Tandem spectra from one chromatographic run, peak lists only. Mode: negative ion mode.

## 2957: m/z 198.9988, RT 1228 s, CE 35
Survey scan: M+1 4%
172.9759 (2), 154.9584 (17), 146.9861 (11), 128.9954 (100), 78.9578 (2), 68.9943 (27), 58.9924 (24)

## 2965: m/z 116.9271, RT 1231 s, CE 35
116.9271 (100), 99.9245 (16), 93.8872 (3), 90.9699 (5), 74.9923 (11), 73.0281 (28), 72.9683 (30), 60.9917 (70), 59.0125 (5)

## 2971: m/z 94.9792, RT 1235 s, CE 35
94.9792 (77), 76.9685 (100)

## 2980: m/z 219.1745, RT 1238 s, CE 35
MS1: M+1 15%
219.1745 (100), 200.9015 (1)

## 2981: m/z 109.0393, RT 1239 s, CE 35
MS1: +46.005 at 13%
64.8482 (100), 52.0414 (88)

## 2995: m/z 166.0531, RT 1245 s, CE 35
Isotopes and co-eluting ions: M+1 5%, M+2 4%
166.0530 (100), 140.9767 (4), 122.9660 (5), 122.0313 (1), 80.9638 (3), 79.9558 (36), 68.9943 (11), 60.9917 (2)

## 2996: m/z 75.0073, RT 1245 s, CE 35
75.0073 (100), 73.0281 (4), 72.9918 (5), 68.0745 (3), 66.1217 (3), 63.8282 (3), 58.8033 (3), 53.1825 (3), 51.2444 (3)

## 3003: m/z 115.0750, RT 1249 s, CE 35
115.0752 (53), 88.1131 (7), 74.9921 (10), 71.0487 (12), 71.0124 (100), 70.8934 (6), 68.9943 (16)

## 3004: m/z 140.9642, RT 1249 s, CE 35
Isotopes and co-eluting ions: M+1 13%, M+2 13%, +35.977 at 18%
140.9642 (3), 122.9661 (2), 75.9932 (7), 74.9923 (100), 56.9944 (3)

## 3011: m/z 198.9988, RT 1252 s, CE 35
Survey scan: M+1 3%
180.9547 (2), 172.9763 (3), 154.9584 (17), 146.9861 (14), 130.9913 (3), 128.9954 (100), 78.9576 (3), 68.9943 (28), 58.9925 (24)

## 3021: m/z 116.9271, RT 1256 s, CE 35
116.9271 (100), 99.9241 (15), 99.0074 (5), 90.9705 (5), 74.9923 (8), 73.0281 (41), 72.9683 (32), 63.0561 (4), 60.9917 (88), 59.0123 (8)

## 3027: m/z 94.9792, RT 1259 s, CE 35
94.9792 (77), 76.9686 (100)

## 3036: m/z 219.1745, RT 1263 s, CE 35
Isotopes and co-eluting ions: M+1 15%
219.1745 (100), 78.9577 (1)

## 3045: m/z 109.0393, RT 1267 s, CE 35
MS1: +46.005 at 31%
84.4412 (100), 77.9593 (98)

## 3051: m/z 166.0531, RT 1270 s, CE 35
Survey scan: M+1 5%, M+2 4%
166.0529 (100), 140.9767 (4), 122.9661 (7), 80.9637 (3), 79.9559 (36), 68.9943 (12), 60.9916 (1), 56.9942 (1)

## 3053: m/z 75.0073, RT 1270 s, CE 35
75.0073 (100), 73.0279 (3), 72.9916 (9), 53.0190 (3), 51.6228 (2), 50.5884 (2)

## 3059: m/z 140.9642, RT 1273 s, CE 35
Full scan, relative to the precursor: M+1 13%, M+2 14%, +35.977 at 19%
140.9642 (3), 75.9930 (4), 74.9923 (100), 56.9943 (3)

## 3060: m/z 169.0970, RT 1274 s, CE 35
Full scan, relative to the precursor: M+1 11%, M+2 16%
169.0971 (100), 150.9363 (11), 142.1222 (9), 125.0959 (13), 94.9915 (15), 71.0124 (9)

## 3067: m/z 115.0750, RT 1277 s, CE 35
115.0747 (42), 74.9925 (18), 71.0488 (16), 71.0124 (100), 68.9943 (11), 61.9351 (6)

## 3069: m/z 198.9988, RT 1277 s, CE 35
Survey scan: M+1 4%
172.9757 (2), 154.9584 (19), 146.9862 (16), 132.9828 (2), 130.9909 (3), 128.9954 (100), 78.9575 (3), 74.9923 (2), 68.9943 (25), 58.9924 (23)

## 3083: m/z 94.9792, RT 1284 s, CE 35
94.9792 (74), 76.9685 (100)

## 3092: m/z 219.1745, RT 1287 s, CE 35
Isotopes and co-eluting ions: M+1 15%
219.2506 (1), 219.2197 (1), 219.1746 (100), 219.0870 (1)

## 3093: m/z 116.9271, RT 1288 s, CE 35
116.9271 (100), 99.9243 (20), 94.9918 (3), 90.9697 (5), 74.9924 (11), 73.0280 (36), 72.9683 (24), 60.9917 (61), 59.0125 (4)

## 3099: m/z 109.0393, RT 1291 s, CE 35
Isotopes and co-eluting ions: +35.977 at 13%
83.0124 (100), 75.9238 (83), 65.3237 (68), 54.1484 (79), 51.1518 (68)

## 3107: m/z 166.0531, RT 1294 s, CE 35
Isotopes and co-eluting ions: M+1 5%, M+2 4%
166.0530 (100), 140.9767 (2), 122.9661 (6), 122.0312 (1), 80.9637 (4), 79.9559 (37), 68.9943 (11), 60.9917 (2)

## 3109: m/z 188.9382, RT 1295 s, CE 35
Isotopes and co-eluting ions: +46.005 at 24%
188.9382 (100), 162.9585 (6), 148.9607 (40), 137.9298 (4), 114.9634 (17), 74.9923 (6), 72.9858 (4), 59.9838 (9), 56.9944 (66), 50.0044 (3)

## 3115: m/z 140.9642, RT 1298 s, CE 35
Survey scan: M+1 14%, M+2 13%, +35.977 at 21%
140.9651 (2), 122.9662 (2), 117.0395 (3), 75.9931 (8), 74.9923 (100), 56.9944 (4)

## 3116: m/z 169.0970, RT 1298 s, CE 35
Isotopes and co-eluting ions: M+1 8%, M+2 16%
169.0971 (100), 150.9363 (12), 125.0959 (21), 94.9913 (12), 89.9670 (7), 71.0122 (8), 56.9614 (6)

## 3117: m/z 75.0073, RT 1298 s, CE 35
75.0073 (100), 73.0280 (6), 72.6052 (3), 68.6896 (3)

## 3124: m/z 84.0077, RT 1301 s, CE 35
71.9305 (83), 64.5276 (100), 54.7090 (84), 52.3083 (88), 50.3573 (87)

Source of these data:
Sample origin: Mus musculus
MS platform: Thermo Q Exactive Orbitrap
Study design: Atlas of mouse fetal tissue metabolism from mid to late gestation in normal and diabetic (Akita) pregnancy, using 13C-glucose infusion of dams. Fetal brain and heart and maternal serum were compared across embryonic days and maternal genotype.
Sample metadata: material: fetal brain; treatment: 13C-glucose infusion of dam for 3 hours; genotype: wild type dam; time: embryonic day 15; health: normal pregnancy (euglycemic)
Study: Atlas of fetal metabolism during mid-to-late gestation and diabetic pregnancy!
